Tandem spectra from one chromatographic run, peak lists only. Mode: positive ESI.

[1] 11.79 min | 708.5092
439.202 9
495.145 3
495.267 75
496.184 4
496.272 21
497.273 5
551.331 100
552.335 32
552.406 3
553.314 4
607.387 81
608.400 34
609.402 8
663.450 39
664.457 18
665.389 3
665.448 6

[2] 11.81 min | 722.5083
217.072 3
258.801 4
495.269 5
551.340 6
552.341 6
607.400 15
608.394 4
685.306 3
685.430 100
686.438 13

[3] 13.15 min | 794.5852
109.107 5
148.096 5
166.062 5
184.061 5
184.947 5
198.052 17
199.057 7
216.060 100
217.061 11
266.282 20
267.287 4
284.297 8
285.302 5
300.802 4
339.250 4
352.289 5
420.270 11
420.334 5
438.219 5
438.298 45
439.268 5
439.312 8
460.262 6
485.710 4
653.556 5
667.495 5

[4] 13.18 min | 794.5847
155.014 4
173.019 9
184.075 8
198.049 30
216.063 100
217.074 6
218.069 3
238.039 5
239.045 5
240.243 4
266.282 5
267.289 5
280.773 3
284.292 10
420.282 11
438.297 43
439.305 13
457.238 5
460.283 7
530.872 4
545.266 4
605.508 4
791.477 4

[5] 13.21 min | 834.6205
104.107 17
146.977 4
184.071 7
226.947 3
258.110 100
259.118 3
480.345 61
481.342 11

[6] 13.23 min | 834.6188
104.106 11
184.074 6
216.077 3
216.929 4
226.950 15
240.096 3
258.109 100
259.110 8
300.993 3
422.882 3
430.807 4
430.905 5
470.989 3
480.344 63
481.344 12
482.353 3
775.541 4

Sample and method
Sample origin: Mus musculus
MS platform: maXis
Preparation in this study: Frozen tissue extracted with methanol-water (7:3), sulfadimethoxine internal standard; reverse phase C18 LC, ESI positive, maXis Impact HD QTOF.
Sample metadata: background: antibiotic treated (ampicillin, vancomycin, neomycin, metronidazole); material: stomach; extract: methanol-water (7:3); method: C18 reverse phase, ESI positive, maXis Impact HD; health: healthy; treatment: gavage of Glycocholic acid
Dataset: Antibiotic Mice All Tissue
MassIVE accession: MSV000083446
